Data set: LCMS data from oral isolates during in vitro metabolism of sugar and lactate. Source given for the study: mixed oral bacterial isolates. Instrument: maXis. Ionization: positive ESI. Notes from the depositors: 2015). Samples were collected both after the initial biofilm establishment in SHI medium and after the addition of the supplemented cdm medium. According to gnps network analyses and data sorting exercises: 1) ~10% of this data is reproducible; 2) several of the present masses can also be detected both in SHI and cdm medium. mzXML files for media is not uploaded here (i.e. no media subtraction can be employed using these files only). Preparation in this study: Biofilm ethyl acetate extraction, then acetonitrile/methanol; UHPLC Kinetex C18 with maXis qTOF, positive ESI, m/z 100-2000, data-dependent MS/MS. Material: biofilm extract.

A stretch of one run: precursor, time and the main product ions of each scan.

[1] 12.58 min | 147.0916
# m/z (Th),Rel. Int.
91.0548,11.1
103.9566,12.8
104.9600,15.1
105.9560,14.5
118.0641,9.2
120.0785,31.7
121.9689,8.2
122.0942,10.7
122.9666,10.5
123.9605,13.2
131.0559,13.6
131.9641,10.3
133.9593,13.0
134.0957,33.5
135.1049,100.0
135.9605,13.2
136.1073,12.2
147.0917,11.1

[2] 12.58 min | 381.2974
# m/z (Th),Rel. Int.
107.0912,2.9
150.1356,5.3
174.9844,2.7
186.9909,2.9
246.9293,3.0
284.8478,3.2
311.3159,4.0
316.9525,3.4
320.8370,3.9
323.3085,2.5
347.3133,2.5
347.3466,3.5
353.8604,2.9
357.1814,2.1
378.2995,1.9
378.7835,3.1
381.2971,100.0

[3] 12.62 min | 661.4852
# m/z (Th),Rel. Int.
150.1282,11.4
175.1370,10.8
186.1291,15.6
218.9162,10.5
220.0720,8.6
244.1630,12.4
264.2641,9.9
301.2019,9.7
301.9035,12.2
319.2525,9.5
379.1436,10.5
453.8627,9.3
506.3325,9.7
524.7959,10.3
526.8312,11.6
528.9071,10.8
659.4484,8.6
661.4875,100.0

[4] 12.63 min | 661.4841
# m/z (Th),Rel. Int.
158.9674,9.3
186.8837,9.3
244.1662,8.1
291.2144,8.6
294.2005,8.8
302.1941,9.8
329.2254,8.4
353.1531,8.8
391.9055,7.6
406.8754,8.1
450.3251,8.8
467.2176,8.8
493.1063,7.9
628.8912,8.8
644.5807,9.6
644.6186,10.6
658.6073,10.5
661.4857,100.0

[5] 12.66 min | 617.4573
# m/z (Th),Rel. Int.
125.9908,12.3
191.9519,10.2
248.9819,10.7
267.9413,14.0
274.9328,15.5
286.9105,10.7
382.3203,14.0
413.9687,10.2
416.2666,10.4
435.3037,10.7
455.9824,13.6
477.9928,37.0
478.9741,12.1
520.0199,11.1
539.9955,15.0
558.0153,11.8
615.4241,15.8
617.4567,100.0

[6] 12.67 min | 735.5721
# m/z (Th),Rel. Int.
184.0739,100.0
185.0785,16.7
186.0776,12.5
200.9539,17.4
211.1711,10.5
216.9244,13.1
226.9480,13.1
227.9504,14.7
288.9265,11.4
326.8969,12.7
327.2100,10.9
364.9184,12.2
383.9759,11.8
575.4142,10.9
591.5616,34.1
731.6080,23.6
732.5990,28.1
735.5681,35.9

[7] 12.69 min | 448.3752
# m/z (Th),Rel. Int.
159.0753,12.0
209.0823,7.5
243.9579,12.0
244.1289,14.6
252.8753,9.9
258.0506,9.0
264.2706,8.4
265.2777,9.9
314.9996,9.0
379.8221,8.4
381.3084,19.1
400.7885,9.0
426.3234,12.3
430.3806,9.0
432.3646,9.0
434.3823,8.0
445.3218,8.6
448.3741,100.0

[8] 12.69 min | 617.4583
# m/z (Th),Rel. Int.
228.9099,36.7
236.9802,31.9
245.9357,36.2
313.9373,30.9
331.9550,48.9
371.9471,31.9
413.9774,31.9
477.9842,69.1
478.8349,30.3
483.2348,37.2
540.0025,42.0
540.0554,31.9
557.1631,30.3
559.1653,29.2
591.2905,31.9
615.4733,38.3
615.8831,36.2
617.4550,100.0

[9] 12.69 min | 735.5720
# m/z (Th),Rel. Int.
184.0732,100.0
185.0773,15.1
200.9472,17.1
217.1208,14.2
270.9860,11.2
311.9341,10.5
320.8654,8.6
356.2791,12.8
491.9403,10.5
500.8527,8.6
511.6622,9.3
590.5516,20.4
591.5728,9.3
592.5699,14.6
696.2808,9.8
706.3843,11.2
732.5957,12.7
735.5740,28.8

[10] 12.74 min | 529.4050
# m/z (Th),Rel. Int.
179.0088,9.7
200.9507,19.7
213.1625,11.8
218.9221,12.9
226.1780,12.2
273.3214,8.6
285.1467,6.6
300.8739,7.7
321.8857,6.6
396.8934,7.2
404.2702,8.2
429.4273,10.0
457.3163,7.5
465.1292,7.3
466.3576,8.8
512.7882,11.1
527.8687,9.9
529.4047,100.0

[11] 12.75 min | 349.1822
# m/z (Th),Rel. Int.
197.1567,5.5
226.9420,5.7
306.8932,4.9
311.7937,5.7
323.1654,7.4
335.1707,4.5
345.0693,3.5
346.3941,3.6
347.1595,14.6
349.1820,100.0

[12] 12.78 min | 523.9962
# m/z (Th),Rel. Int.
137.0976,20.7
184.8904,23.6
186.9990,24.0
261.1353,27.9
265.9589,23.6
329.2327,26.9
450.4984,23.6
456.8398,27.9
479.3229,31.2
484.9689,22.1
495.3274,37.0
496.7724,28.9
500.7993,21.6
505.3166,24.5
521.5886,38.9
522.1960,23.1
522.4553,21.2
523.9926,100.0

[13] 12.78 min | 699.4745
# m/z (Th),Rel. Int.
158.9599,14.6
220.9350,13.0
226.9509,39.4
252.8753,15.1
311.2175,15.9
311.2913,13.0
361.9476,16.9
362.9205,13.0
430.9090,18.4
492.8325,13.3
498.8950,14.1
570.7452,14.1
628.4224,17.9
661.4023,13.0
689.4708,17.1
697.4420,23.3
697.9519,16.1
699.4739,100.0

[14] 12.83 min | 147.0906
# m/z (Th),Rel. Int.
103.9572,14.8
105.0599,6.7
107.0870,6.6
119.0762,5.6
120.0807,12.1
121.9658,5.4
122.0568,4.9
122.0964,5.2
123.9690,7.4
131.9604,10.3
132.0670,6.2
133.0844,4.6
133.9641,5.5
134.0963,39.3
135.1041,100.0
136.1071,6.2
138.0934,6.5
147.0918,8.2

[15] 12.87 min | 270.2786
# m/z (Th),Rel. Int.
100.9597,9.7
126.1271,8.3
211.1682,6.7
233.0446,7.6
268.2552,12.5
270.2779,100.0

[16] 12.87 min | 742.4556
# m/z (Th),Rel. Int.
146.9774,11.8
184.0741,19.0
216.9244,11.6
217.1208,16.0
226.9476,13.2
233.9021,14.6
301.2159,14.4
336.9255,12.1
414.9156,13.2
427.1992,11.8
592.8161,12.1
605.5992,12.3
708.4592,100.0
708.9681,81.9
709.4664,23.2
709.9063,13.2
709.9618,35.0
739.8790,12.5

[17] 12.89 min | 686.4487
# m/z (Th),Rel. Int.
200.9461,2.6
265.9653,2.8
279.9149,4.0
416.8635,2.8
472.9045,3.4
532.6945,3.6
589.5350,3.0
617.5387,4.0
642.4185,3.1
642.9230,2.8
653.4621,2.7
665.1232,2.6
683.4480,3.0
683.5134,4.2
683.9559,3.6
684.4202,3.3
684.5046,2.7
686.4481,100.0

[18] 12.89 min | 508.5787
# m/z (Th),Rel. Int.
135.0084,9.4
184.0686,8.4
184.8849,7.4
242.8338,6.4
256.2633,9.1
256.3079,8.8
281.2183,11.3
284.3340,8.9
371.3370,7.8
375.8144,6.6
381.2119,7.9
381.2935,9.6
426.8371,7.4
428.1168,6.9
443.2746,6.6
491.4548,5.7
506.5385,6.4
508.5818,100.0

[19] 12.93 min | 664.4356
# m/z (Th),Rel. Int.
135.0053,2.4
200.9478,1.7
239.9613,1.6
243.9392,1.8
266.1699,1.9
270.9904,2.3
302.2218,1.5
304.8813,1.9
341.1689,1.5
495.2654,1.6
629.4454,1.4
653.8235,2.4
660.6348,1.8
661.7299,1.7
662.4300,2.3
662.5595,1.8
662.8326,1.9
664.4360,100.0

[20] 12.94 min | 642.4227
# m/z (Th),Rel. Int.
184.8931,3.9
200.9528,3.1
218.9251,3.1
226.9477,2.9
233.0294,3.1
239.2343,3.1
336.9145,3.4
480.7705,2.8
506.1266,3.9
516.3186,2.8
627.9235,3.3
631.9795,2.9
638.8492,3.7
639.3907,3.6
640.1043,2.8
640.3707,4.4
640.9133,2.8
642.4221,100.0

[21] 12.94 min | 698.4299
# m/z (Th),Rel. Int.
164.0128,12.8
294.9466,12.8
311.2877,12.3
336.9327,12.3
337.8503,13.0
351.2334,12.3
373.3263,12.8
563.1113,11.2
575.5049,11.2
609.5627,17.9
642.4238,13.5
663.4409,11.9
664.4337,100.0
664.5040,15.2
664.9392,75.3
665.4336,20.8
665.9433,19.3
667.9545,11.7

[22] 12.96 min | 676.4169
# m/z (Th),Rel. Int.
52.9393,13.2
200.9504,41.1
216.9253,11.8
264.2642,13.0
333.9039,14.0
338.8900,11.8
404.9189,11.2
515.2565,11.4
540.9058,12.0
627.4897,15.4
642.2523,12.0
642.4259,73.6
642.5479,14.4
642.8495,14.2
642.9224,100.0
643.4276,47.0
643.9319,15.0
674.0635,13.6

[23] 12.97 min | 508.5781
# m/z (Th),Rel. Int.
134.9992,11.7
184.8904,12.7
197.1175,8.3
216.9303,12.2
226.9419,8.5
242.8401,9.0
270.9839,15.7
301.1364,8.8
303.8987,9.0
308.8137,10.8
327.8259,12.7
381.3014,11.3
435.8644,9.2
439.3532,10.8
459.9589,8.5
484.9995,9.9
506.5566,11.1
508.5792,100.0

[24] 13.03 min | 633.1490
# m/z (Th),Rel. Int.
226.9486,19.3
253.2836,9.7
264.2678,17.7
296.2863,10.5
329.2477,9.4
362.9307,9.6
426.9521,10.1
430.9124,23.3
483.2947,10.4
521.3001,10.2
598.2649,12.0
598.3970,75.1
598.8960,30.0
599.3978,24.3
618.6321,11.2
619.6138,11.3
631.2139,9.7
633.1475,100.0

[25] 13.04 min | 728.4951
# m/z (Th),Rel. Int.
150.1282,14.6
151.1296,14.6
164.0076,15.6
184.0718,26.4
185.0689,17.5
320.8724,26.4
544.4299,16.2
576.3848,20.8
576.8749,19.1
589.5517,39.6
598.9125,15.9
681.5397,14.8
684.5029,23.4
685.4355,29.6
686.6409,14.8
690.3381,17.5
726.5354,36.1
728.4971,100.0

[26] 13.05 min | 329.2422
# m/z (Th),Rel. Int.
187.1650,8.9
187.1841,4.6
261.1287,11.3
268.2650,9.9
285.2795,6.5
286.1457,5.2
286.1726,7.8
286.2798,25.8
287.0554,6.5
287.2836,11.3
287.3151,7.3
289.7118,10.4
325.7930,4.3
327.3467,8.9
327.3827,7.6
329.2417,100.0

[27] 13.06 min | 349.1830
# m/z (Th),Rel. Int.
150.1282,6.0
211.0322,3.2
309.2146,4.8
347.1907,4.1
347.2834,3.7
347.3354,5.7
349.1811,100.0

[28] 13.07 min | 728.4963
# m/z (Th),Rel. Int.
125.1368,15.0
139.1512,14.3
150.1331,13.0
184.0723,53.7
218.9162,14.0
307.3030,16.0
321.1328,15.0
367.3631,13.0
576.3943,23.2
577.3878,13.8
577.8801,14.3
589.5546,36.7
591.5742,14.0
685.4288,38.4
686.4297,16.5
725.3990,14.3
725.4741,13.8
728.4942,100.0

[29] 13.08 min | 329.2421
# m/z (Th),Rel. Int.
187.0916,9.6
187.1651,7.3
226.8820,16.3
258.8665,6.1
260.8203,7.9
261.1282,8.1
268.2781,10.2
270.2735,7.3
286.2814,30.5
287.3085,12.2
294.8530,11.2
312.1698,6.9
314.1737,10.0
327.1723,11.6
327.2280,7.5
329.2395,100.0

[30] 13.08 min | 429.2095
# m/z (Th),Rel. Int.
136.1253,9.2
149.0500,9.0
151.0417,13.7
158.9642,9.8
226.9514,56.9
228.9512,11.7
242.2854,10.0
294.9384,10.4
295.1059,11.5
317.0765,10.2
318.0873,9.4
373.9304,9.2
374.3846,11.7
386.9729,9.2
426.4262,10.2
427.3007,15.0
427.6930,14.8
429.2090,100.0

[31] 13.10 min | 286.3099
# m/z (Th),Rel. Int.
162.9136,6.7
164.1021,6.4
179.0888,7.2
187.1679,7.2
205.1956,7.5
268.3049,7.5
284.3308,8.1
286.3089,100.0

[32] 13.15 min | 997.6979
# m/z (Th),Rel. Int.
158.9624,14.4
200.9529,11.7
218.9218,12.1
226.9670,12.5
227.9505,12.1
270.9709,20.2
397.3259,11.9
448.7388,15.7
464.9063,13.4
465.2110,13.2
478.8268,11.5
524.8418,13.4
550.8995,13.2
583.8857,12.3
644.0038,10.8
898.4296,12.5
942.4795,14.4
997.7015,100.0

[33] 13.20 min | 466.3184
# m/z (Th),Rel. Int.
158.9675,8.0
193.0565,2.5
218.9194,2.8
226.9421,3.1
227.9536,3.0
242.2855,2.9
243.1195,4.0
265.9720,2.9
270.9727,3.3
284.8144,3.0
324.8815,3.2
379.3067,2.8
411.2552,3.0
426.2785,2.7
443.0530,2.7
463.3030,3.6
464.2293,3.9
466.3175,100.0

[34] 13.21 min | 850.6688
# m/z (Th),Rel. Int.
136.1138,15.3
158.9666,14.1
181.9472,12.9
184.0700,13.9
200.9570,13.6
218.9241,14.4
227.1880,12.9
242.9457,13.9
378.8262,13.2
435.1711,13.6
437.2626,35.4
438.2809,15.1
439.2742,12.9
666.6138,13.9
670.6086,14.6
680.8237,13.9
711.5090,15.3
850.6711,100.0

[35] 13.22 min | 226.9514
# m/z (Th),Rel. Int.
107.0891,84.6
114.9579,94.4
116.9725,64.8
117.9582,70.5
127.9710,93.0
142.1582,77.5
142.9924,53.6
149.1302,63.4
151.1469,54.9
158.9617,74.7
167.1396,90.2
184.0957,78.9
184.2101,71.9
184.9867,100.0
185.1037,56.4
212.1323,49.3
224.2040,74.7
225.1348,67.6

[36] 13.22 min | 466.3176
# m/z (Th),Rel. Int.
122.1030,11.6
129.9803,10.2
135.0029,22.9
185.8985,9.2
190.9303,10.8
200.9505,10.4
201.0291,9.8
260.9553,10.4
270.9691,9.2
354.8345,8.6
391.1418,10.0
393.4359,9.4
400.9998,9.2
421.7827,8.8
426.9689,9.6
443.8324,11.0
453.3268,14.8
466.3181,100.0

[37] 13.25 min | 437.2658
# m/z (Th),Rel. Int.
134.9992,11.7
149.0257,21.1
167.0342,22.3
170.0182,10.9
184.0202,11.3
184.0742,12.8
226.9541,10.6
232.9050,11.1
255.9928,10.6
259.9854,11.5
281.1718,10.0
289.1483,10.2
361.3233,15.3
365.1239,13.8
393.3234,15.5
394.3445,12.5
395.2619,13.2
437.2606,100.0

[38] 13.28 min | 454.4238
# m/z (Th),Rel. Int.
121.1046,13.9
138.1268,12.5
139.1303,11.7
166.1211,22.3
184.1341,16.9
270.3148,36.1
338.3631,8.9
356.0205,8.2
408.4206,15.0
413.2660,38.3
414.2662,18.5
436.4148,100.0
437.4171,45.6
438.4224,12.0
439.4217,8.5
451.3733,14.3
452.3754,37.3
454.4214,65.1

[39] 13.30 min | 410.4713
# m/z (Th),Rel. Int.
107.9684,5.5
109.1010,7.5
126.0022,5.7
150.1285,5.3
172.1060,4.8
179.0038,5.3
184.0728,8.9
203.0690,5.3
204.9821,6.3
216.9306,4.6
226.9513,5.3
250.2526,4.8
344.1425,4.8
350.1942,5.0
362.3080,4.7
370.9581,7.0
398.8314,4.6
410.4710,100.0

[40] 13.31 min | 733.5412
# m/z (Th),Rel. Int.
150.1291,4.1
184.0744,13.8
226.9466,2.8
308.2888,3.4
310.9123,2.2
352.9010,2.2
447.8961,2.3
462.8704,2.2
563.5056,2.2
568.9782,3.0
589.5437,5.4
590.5607,6.0
591.5479,3.0
592.5669,3.4
669.3444,3.0
698.9727,2.1
730.5900,2.2
733.5425,100.0

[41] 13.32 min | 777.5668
# m/z (Th),Rel. Int.
98.0790,8.9
161.0191,8.4
184.0761,14.4
184.0957,8.7
184.8878,9.1
200.9507,12.9
226.9495,11.8
369.9082,8.4
392.3196,8.7
448.9455,10.3
451.3692,7.4
574.8488,7.7
639.3659,8.6
642.9135,7.6
775.5372,10.7
775.5992,7.6
775.7785,7.8
777.5707,100.0

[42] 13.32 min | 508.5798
# m/z (Th),Rel. Int.
168.8706,4.7
200.9558,4.6
242.2854,4.9
270.3110,4.0
270.9906,3.5
271.2691,3.4
320.8549,3.3
340.3683,3.4
371.1571,4.3
375.1707,3.8
381.3016,3.3
381.3327,5.2
421.2112,4.3
450.3213,3.4
466.3279,3.4
471.3352,4.3
492.5445,4.5
508.5813,100.0

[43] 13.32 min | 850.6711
# m/z (Th),Rel. Int.
135.1033,6.1
136.1138,7.7
140.0684,6.7
174.9476,6.3
185.0773,6.3
216.9241,7.0
217.1019,6.5
233.1146,6.3
270.9742,7.5
310.9334,7.8
397.9610,5.8
430.9148,6.9
561.8467,5.8
685.6505,5.7
792.6260,5.7
846.7659,6.1
848.2375,6.4
850.6732,100.0

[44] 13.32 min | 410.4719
# m/z (Th),Rel. Int.
124.9965,3.8
138.9776,4.0
184.0770,5.3
184.8824,3.8
186.2249,4.6
206.9011,4.4
214.2508,4.6
216.9220,5.5
226.9660,5.1
242.2820,4.3
243.9394,6.4
251.0748,5.1
264.2702,6.9
271.3216,6.3
272.9895,5.0
301.1484,4.6
408.3182,4.2
410.4715,100.0

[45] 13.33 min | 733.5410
# m/z (Th),Rel. Int.
158.9595,3.7
163.1463,4.3
172.1136,3.8
184.0733,6.6
194.1531,3.8
226.9518,6.6
305.9492,4.0
352.9140,3.9
380.8470,3.8
430.9095,4.0
494.5617,3.8
532.8833,4.4
589.5470,4.2
590.5541,9.5
592.5644,6.8
730.5767,7.2
731.5772,4.6
733.5425,100.0

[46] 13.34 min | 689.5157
# m/z (Th),Rel. Int.
157.1210,2.5
158.9725,3.2
165.0928,2.9
216.9216,3.5
217.1024,2.5
226.9531,3.4
243.9394,3.1
306.9003,2.9
420.9000,2.4
421.3619,2.6
466.8997,2.7
583.3810,2.6
620.4011,2.5
634.9903,2.9
677.9758,2.8
686.4359,3.3
687.4495,3.3
689.5154,100.0

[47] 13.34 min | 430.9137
# m/z (Th),Rel. Int.
150.1235,9.2
158.9623,19.1
159.0051,9.2
216.9216,8.1
218.9252,10.1
226.9504,100.0
243.9425,8.8
293.0208,7.7
294.9366,25.7
330.1688,9.2
360.3176,11.5
362.9275,13.5
369.0284,9.7
389.1764,9.7
428.2407,13.3
428.2778,8.1
429.2462,12.6
429.3082,9.9

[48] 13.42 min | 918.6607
# m/z (Th),Rel. Int.
136.1091,17.3
158.9614,15.3
200.9529,16.7
212.0309,14.2
226.9538,25.2
268.9631,14.8
352.8990,17.3
420.7982,15.9
443.9371,15.9
607.8591,15.6
654.7349,15.9
678.9656,14.5
850.6752,100.0
851.6807,42.5
852.6779,14.8
914.8729,15.6
915.7820,21.1
918.6656,16.7

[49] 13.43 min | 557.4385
# m/z (Th),Rel. Int.
150.1271,7.9
158.9647,4.4
183.1142,3.5
216.9206,5.2
226.9502,7.3
282.3110,5.0
305.1596,3.4
311.2985,3.2
318.8475,3.8
336.9330,3.3
346.9946,3.8
352.8019,4.6
352.8955,5.5
404.3187,4.5
420.8892,4.1
491.1288,3.6
554.5466,3.4
557.4377,100.0

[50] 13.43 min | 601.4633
# m/z (Th),Rel. Int.
135.0039,7.4
173.0863,6.9
192.9211,9.0
200.9508,11.1
266.1831,8.1
305.1700,7.2
361.8532,10.3
381.0025,7.2
430.9095,7.0
462.8775,6.9
463.2045,6.5
466.8051,6.5
510.3535,6.4
530.5383,7.8
598.4037,7.2
598.4702,11.2
598.5919,7.2
601.4644,100.0

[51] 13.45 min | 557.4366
# m/z (Th),Rel. Int.
158.9639,6.3
216.9205,12.2
218.9230,5.5
263.1623,8.3
269.9499,6.2
286.9512,5.7
315.1377,5.9
349.1370,7.1
352.8954,10.2
419.0081,8.1
430.9137,7.6
513.3838,5.8
514.9904,6.8
554.5869,5.6
555.2526,6.6
555.3617,7.0
555.5387,6.4
557.4373,100.0

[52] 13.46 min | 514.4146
# m/z (Th),Rel. Int.
150.1289,10.3
156.0751,8.2
158.9675,13.0
173.0837,10.5
184.8886,9.5
200.9474,9.0
216.9216,7.7
226.9509,33.5
242.0966,9.8
242.9241,10.7
261.1291,8.2
318.7801,8.0
362.9368,10.0
381.2978,8.8
511.3052,8.5
511.3364,8.3
511.9779,8.0
514.4167,100.0

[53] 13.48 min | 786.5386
# m/z (Th),Rel. Int.
150.1261,23.5
158.9675,9.8
184.0730,35.9
200.9530,8.7
216.9245,8.5
226.9543,9.3
270.9698,9.6
306.9003,9.0
383.3563,8.5
427.8701,11.1
447.8919,9.5
464.5075,19.8
646.8607,9.3
653.8341,11.4
671.8026,8.5
753.5184,8.8
784.6060,10.9
786.5379,100.0

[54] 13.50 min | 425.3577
# m/z (Th),Rel. Int.
150.1284,10.2
215.1840,8.2
219.0932,10.2
226.9481,9.8
256.2955,8.8
270.9795,12.2
283.2615,4.8
289.1400,7.6
310.8282,7.2
326.1743,6.4
344.1312,7.8
357.1403,4.6
377.2244,7.2
385.1802,11.6
385.2759,8.8
423.3294,8.6
425.3589,100.0

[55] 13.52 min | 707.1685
# m/z (Th),Rel. Int.
184.8905,12.6
216.9187,16.4
217.1045,12.8
270.9808,10.4
287.2175,10.8
289.2482,13.5
308.2895,12.0
310.9334,15.5
329.2401,11.6
336.9344,11.0
498.9041,11.8
500.9021,10.6
501.0090,10.4
505.8718,10.4
563.5464,14.3
573.1682,11.2
705.4893,12.0
707.1684,100.0

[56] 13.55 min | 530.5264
# m/z (Th),Rel. Int.
129.9899,11.5
135.0020,11.9
158.9707,8.7
200.9510,9.5
207.1044,11.7
226.9522,24.3
244.9693,9.9
252.8818,11.1
266.1798,10.1
270.9911,9.9
309.1392,8.7
392.8835,11.3
440.7812,8.9
484.3557,10.9
498.3219,9.7
524.5911,9.9
528.5526,18.2
530.5278,100.0

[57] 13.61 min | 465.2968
# m/z (Th),Rel. Int.
113.1302,1.2
144.0080,1.4
200.9558,1.5
217.9282,1.3
226.9561,2.0
242.2451,1.1
243.2902,1.3
243.8928,1.2
270.9819,1.2
276.0892,1.2
298.8719,1.2
312.0807,1.1
317.1692,3.3
318.1763,1.1
445.7928,1.2
463.3148,1.2
463.3557,1.1
465.2972,100.0

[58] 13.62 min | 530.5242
# m/z (Th),Rel. Int.
135.0062,5.4
203.1454,5.9
226.9490,15.9
242.8527,5.0
250.8919,7.8
268.9454,5.1
270.9808,6.0
358.3071,5.9
359.3137,4.9
394.8902,4.8
465.2944,15.7
466.2912,8.5
468.9619,5.7
488.4774,5.3
496.8216,6.1
528.3770,7.0
528.5501,5.7
530.5248,100.0

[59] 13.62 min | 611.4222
# m/z (Th),Rel. Int.
135.0016,14.6
150.1235,11.3
194.1254,14.6
200.9521,18.7
201.9579,10.4
270.9768,11.7
338.9635,12.0
369.8470,10.4
385.8894,10.4
406.9601,34.1
456.8189,11.3
472.8993,22.8
503.3237,10.4
520.6240,13.3
555.3932,11.1
568.9404,13.3
608.4190,10.4
611.4196,100.0

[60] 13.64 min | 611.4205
# m/z (Th),Rel. Int.
200.9516,7.8
253.8860,8.2
285.2948,8.8
321.2401,7.6
336.9294,14.7
397.3062,8.8
405.9269,7.8
436.9664,7.2
446.9532,7.9
472.8984,10.5
475.9653,7.5
508.5341,7.4
540.9174,7.5
542.9038,8.1
545.8431,7.4
608.9982,8.9
609.4059,9.9
611.4212,100.0

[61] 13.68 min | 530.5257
# m/z (Th),Rel. Int.
122.9358,4.8
129.9849,4.1
134.9978,4.6
192.9957,4.9
200.9544,5.2
242.1275,5.1
263.0525,3.8
336.9111,3.3
394.8832,4.1
424.8170,4.5
456.1896,3.6
463.8687,4.1
490.4852,4.3
523.3749,3.3
527.2293,3.6
528.4300,5.9
528.5542,9.0
530.5259,100.0

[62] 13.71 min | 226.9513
# m/z (Th),Rel. Int.
90.9770,53.9
107.0562,51.0
107.0850,31.4
111.0799,42.2
115.9630,53.9
116.9768,43.2
145.9393,40.2
145.9562,52.9
155.0573,55.9
157.9078,35.3
158.9647,98.0
161.9695,51.0
179.9794,100.0
184.2046,97.1
208.1741,50.0
210.0822,51.0
210.1075,43.2
225.1407,59.8

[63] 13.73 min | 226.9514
# m/z (Th),Rel. Int.
90.9789,61.5
100.9597,78.2
111.1146,75.6
128.1422,65.4
143.9578,66.6
158.9641,100.0
163.9669,74.4
172.0874,60.2
182.9579,84.6
184.2118,79.5
185.2126,68.0
208.1769,50.0
212.0946,53.8

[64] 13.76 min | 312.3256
# m/z (Th),Rel. Int.
134.9992,8.3
142.0729,9.8
202.8986,12.7
268.2879,10.8
268.3108,11.6
272.0990,7.3
294.3031,9.1
295.1333,11.4
298.1463,8.5
310.1338,8.5
310.2003,12.7
310.3124,9.3
312.3262,100.0

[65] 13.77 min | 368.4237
# m/z (Th),Rel. Int.
101.9721,12.4
125.1300,7.9
184.8835,9.1
200.9557,8.5
201.9557,9.1
226.9480,9.4
242.2080,8.5
252.8777,11.4
258.2841,8.9
259.2350,7.7
268.1022,12.8
282.9533,6.7
310.8386,11.4
313.1728,8.5
327.1309,6.7
329.0162,7.9
366.1381,8.5
368.4240,100.0

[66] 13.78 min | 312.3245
# m/z (Th),Rel. Int.
100.0937,16.4
107.9693,10.8
158.9675,7.4
161.9954,8.3
175.0371,7.4
182.1916,6.9
268.2945,8.5
299.1368,8.0
310.1548,7.2
310.3152,9.0
312.3243,100.0

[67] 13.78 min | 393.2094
# m/z (Th),Rel. Int.
129.9895,6.1
149.0209,6.8
152.1346,8.2
158.9589,20.2
184.0714,8.8
199.0981,8.8
225.8730,8.5
226.9514,13.1
227.0590,7.0
254.8859,6.0
304.2563,10.5
336.1736,7.0
346.7981,7.8
350.1863,6.6
391.2209,6.1
391.2836,8.7
391.3506,7.3
393.2117,100.0

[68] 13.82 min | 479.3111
# m/z (Th),Rel. Int.
97.1018,15.9
102.0907,11.9
158.9624,10.2
200.9500,14.6
217.1077,12.2
226.9509,17.0
228.2292,15.9
229.2805,10.8
256.2632,11.9
278.9170,11.5
309.9829,11.9
311.9377,12.2
312.0818,19.5
317.1722,12.4
411.8686,13.7
476.4037,10.6
477.3511,11.9
479.3122,100.0

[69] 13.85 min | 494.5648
# m/z (Th),Rel. Int.
150.1284,2.6
184.8878,2.4
190.1338,2.2
228.8740,2.5
242.2856,2.3
254.2862,2.4
262.8589,2.0
270.9743,2.2
271.3151,2.1
315.1907,2.2
318.3325,2.0
381.3094,2.3
382.3361,2.1
446.3265,2.1
448.4313,2.0
455.3139,11.2
456.3266,3.8
494.5667,100.0

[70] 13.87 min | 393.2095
# m/z (Th),Rel. Int.
115.9652,10.4
120.9841,13.2
158.9635,19.8
184.0661,7.3
184.8851,12.7
188.9720,11.6
217.1122,14.6
217.9928,8.0
226.9547,18.9
260.9554,11.3
265.9656,9.7
307.2177,8.3
331.1713,9.4
354.9846,8.3
355.1984,12.7
377.3364,8.5
391.3151,7.8
393.2089,100.0

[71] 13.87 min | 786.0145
# m/z (Th),Rel. Int.
132.9904,20.8
135.0016,21.9
150.1280,57.6
151.1310,21.2
184.0769,18.2
226.9530,64.3
430.9261,26.0
432.9155,17.8
446.8102,17.8
464.5272,31.2
532.3505,29.0
600.8972,19.7
619.5291,20.1
652.8917,21.6
701.4795,21.9
745.6124,20.8
783.6049,27.5
786.0110,100.0

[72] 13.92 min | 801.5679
# m/z (Th),Rel. Int.
135.0014,6.9
150.1295,16.8
184.0740,6.2
200.9500,7.0
211.0524,4.6
226.9537,5.8
336.9290,7.8
371.2795,4.6
379.9191,4.6
420.9532,4.8
430.9262,6.4
462.8700,5.4
478.5102,4.5
505.3300,6.0
522.7919,5.3
664.9026,5.1
798.6146,5.0
801.5706,100.0

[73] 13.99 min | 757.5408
# m/z (Th),Rel. Int.
135.0014,9.0
150.1270,22.7
158.9598,16.5
172.1145,18.8
226.9513,19.2
235.1700,12.2
243.9423,13.0
420.8821,12.4
433.3542,10.8
470.3459,9.5
519.1261,9.7
531.2808,9.1
549.9048,10.1
556.8583,12.1
692.8558,11.0
755.5609,9.7
755.7220,10.1
757.5422,100.0

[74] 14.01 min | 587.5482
# m/z (Th),Rel. Int.
107.9703,3.5
172.1135,4.6
226.9551,5.4
310.0285,5.4
312.2928,3.9
352.8933,7.1
401.9409,4.5
421.9052,4.9
448.8821,4.2
452.8120,4.7
456.0065,4.8
518.4327,4.8
526.5346,3.9
545.5515,3.8
584.6312,3.9
585.1029,4.4
585.4672,10.0
587.5457,100.0
